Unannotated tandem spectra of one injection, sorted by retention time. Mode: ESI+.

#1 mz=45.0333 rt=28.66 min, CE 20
43.4734 : 1000

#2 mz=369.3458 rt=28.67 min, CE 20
44.0131 : 981; 61.0384 : 1000; 121.0617 : 796; 123.8345 : 167; 135.1147 : 519; 144.9127 : 167; 165.0903 : 722; 183.0977 : 556; 184.8112 : 167; 198.9894 : 167; 202.1993 : 167; 242.7415 : 167; 294.3382 : 167; 352.7192 : 167

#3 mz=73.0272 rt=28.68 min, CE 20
72.9334 : 1000

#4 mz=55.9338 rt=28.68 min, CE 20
55.9332 : 1000; 56.3951 : 80

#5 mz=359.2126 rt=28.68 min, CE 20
43.0554 : 1000; 111.0012 : 100; 123.1149 : 100; 141.9012 : 100; 148.9214 : 367; 178.7991 : 100; 210.8478 : 355; 246.8828 : 100; 303.9248 : 389; 306.7406 : 100; 313.8559 : 100; 334.8592 : 467; 355.8669 : 100; 359.2178 : 511

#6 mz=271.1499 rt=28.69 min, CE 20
132.9021 : 1000; 237.2679 : 237; 249.2096 : 237; 259.1522 : 237

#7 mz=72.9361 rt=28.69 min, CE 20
42.4770 : 214; 55.9348 : 1000; 72.9383 : 881

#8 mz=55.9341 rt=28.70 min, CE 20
55.9345 : 1000

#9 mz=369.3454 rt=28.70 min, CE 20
45.0334 : 1000; 56.9643 : 790; 59.0292 : 895; 60.9916 : 158; 61.0384 : 912; 106.0728 : 158; 147.1175 : 860; 152.9293 : 158; 159.1250 : 158; 166.9313 : 684; 183.9103 : 684; 191.8748 : 790; 263.2775 : 158; 310.9774 : 562

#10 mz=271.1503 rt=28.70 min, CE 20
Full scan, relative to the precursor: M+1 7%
41.0078 : 324; 45.0322 : 887; 52.8938 : 127; 75.9626 : 127; 95.0851 : 408; 106.1213 : 127; 119.8444 : 127; 135.1129 : 634; 136.0590 : 1000; 170.9737 : 690; 180.9792 : 803

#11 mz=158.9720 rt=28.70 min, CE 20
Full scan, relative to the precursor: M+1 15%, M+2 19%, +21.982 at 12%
50.4669 : 500; 55.4010 : 500; 56.9431 : 833; 57.2030 : 500; 58.0647 : 1000; 70.8543 : 500; 74.6288 : 500; 77.2254 : 500; 84.3204 : 500; 111.6346 : 500; 145.4316 : 500

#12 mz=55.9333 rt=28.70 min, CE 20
47.5363 : 231; 48.3110 : 231; 55.9322 : 1000

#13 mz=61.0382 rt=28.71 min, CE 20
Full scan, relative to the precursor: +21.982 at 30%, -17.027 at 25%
41.2042 : 1000; 45.2265 : 1000; 46.9464 : 1000; 49.2352 : 1000; 58.1627 : 1000

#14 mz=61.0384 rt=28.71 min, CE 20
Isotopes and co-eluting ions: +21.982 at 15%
43.4848 : 375; 43.9846 : 1000

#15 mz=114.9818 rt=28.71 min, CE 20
40.9895 : 1000; 48.9181 : 153; 51.7659 : 153; 76.0558 : 153; 77.5323 : 153; 101.8169 : 153

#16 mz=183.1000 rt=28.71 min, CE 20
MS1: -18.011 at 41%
70.8834 : 1000; 137.1339 : 1000; 168.0212 : 1000; 177.0548 : 1000

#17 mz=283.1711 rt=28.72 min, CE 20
41.0377 : 207; 43.0521 : 66; 45.0326 : 1000; 53.0383 : 219; 57.0702 : 166; 81.0679 : 94; 111.0788 : 176; 133.9845 : 132; 163.0264 : 78

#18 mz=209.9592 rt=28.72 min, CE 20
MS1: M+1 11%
40.0027 : 1000; 73.0296 : 551; 80.9374 : 130; 90.9023 : 884; 114.0388 : 130

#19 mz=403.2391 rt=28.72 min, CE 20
90.8992 : 351; 111.9105 : 158; 131.0838 : 404; 304.8553 : 982; 310.3406 : 158; 314.7953 : 1000; 343.1914 : 631; 344.2893 : 597; 403.2445 : 895

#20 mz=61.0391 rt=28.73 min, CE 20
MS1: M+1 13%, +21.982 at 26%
45.8800 : 1000

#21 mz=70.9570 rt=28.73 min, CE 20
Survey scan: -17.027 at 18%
41.1054 : 112; 53.9370 : 1000; 53.9761 : 112; 55.9336 : 538; 58.1232 : 112; 62.7296 : 112; 70.9581 : 200

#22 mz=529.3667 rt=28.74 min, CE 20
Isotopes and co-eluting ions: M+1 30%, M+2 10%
45.0329 : 1000; 70.0206 : 100; 92.0872 : 100; 112.9137 : 100; 133.9464 : 100; 134.9962 : 100; 172.7852 : 100; 202.8743 : 333; 241.2549 : 100; 409.1428 : 100; 420.7000 : 100; 426.7917 : 389; 468.9813 : 233; 478.4707 : 100

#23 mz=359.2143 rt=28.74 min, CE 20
43.0217 : 164; 45.0331 : 818; 82.1067 : 164; 101.9407 : 164; 207.9406 : 818; 209.9626 : 455; 239.1940 : 164; 246.0438 : 164; 265.8134 : 164; 276.8387 : 1000

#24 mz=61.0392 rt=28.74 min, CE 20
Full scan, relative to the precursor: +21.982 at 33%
51.4926 : 1000

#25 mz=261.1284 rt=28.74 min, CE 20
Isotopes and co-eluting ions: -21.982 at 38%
70.9563 : 375; 99.0823 : 102; 116.1312 : 114; 118.8845 : 102; 199.9770 : 420; 209.7784 : 102; 261.1255 : 1000

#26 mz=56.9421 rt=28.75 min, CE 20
45.0575 : 900; 50.3152 : 1000

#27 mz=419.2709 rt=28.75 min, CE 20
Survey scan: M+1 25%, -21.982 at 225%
43.0545 : 644; 67.0258 : 103; 74.9088 : 103; 110.0989 : 103; 114.8863 : 103; 205.0206 : 103; 225.2370 : 103; 236.0493 : 103; 248.8611 : 241; 311.1608 : 103; 343.8553 : 368; 415.0646 : 103; 419.2757 : 1000

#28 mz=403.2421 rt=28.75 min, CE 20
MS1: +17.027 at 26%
45.9460 : 180; 133.9795 : 560; 228.0386 : 180; 254.9565 : 180; 267.8056 : 180; 268.9206 : 820; 280.8257 : 180; 296.9813 : 180; 305.8604 : 180; 343.0921 : 1000; 369.3464 : 180; 388.7329 : 180; 403.2440 : 720

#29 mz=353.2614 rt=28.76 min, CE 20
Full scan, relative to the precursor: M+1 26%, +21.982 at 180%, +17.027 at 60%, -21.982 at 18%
45.0333 : 734; 61.0385 : 1000; 70.9813 : 114; 74.0364 : 279; 122.0688 : 772; 122.1125 : 114; 147.0836 : 481; 149.9546 : 114; 151.8447 : 114; 176.8457 : 114; 199.0470 : 114; 220.9486 : 506; 227.1263 : 848; 234.9013 : 354

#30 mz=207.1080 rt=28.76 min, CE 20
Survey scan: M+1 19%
55.9337 : 521; 69.9154 : 127; 88.9512 : 1000; 136.1712 : 127; 172.9336 : 423; 189.7907 : 127

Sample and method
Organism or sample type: Homo sapiens
MS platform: Bruker TIMS tof MS
This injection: extract: FASP filtrate; material: urine; chromatography: Reversed phase; Bruker Intensity Solo 1.8 C18-2 (2.1 × 100 mm 1.8 μm 90 Å); factor: Metabolite peak Area; sample source: Urine
Study: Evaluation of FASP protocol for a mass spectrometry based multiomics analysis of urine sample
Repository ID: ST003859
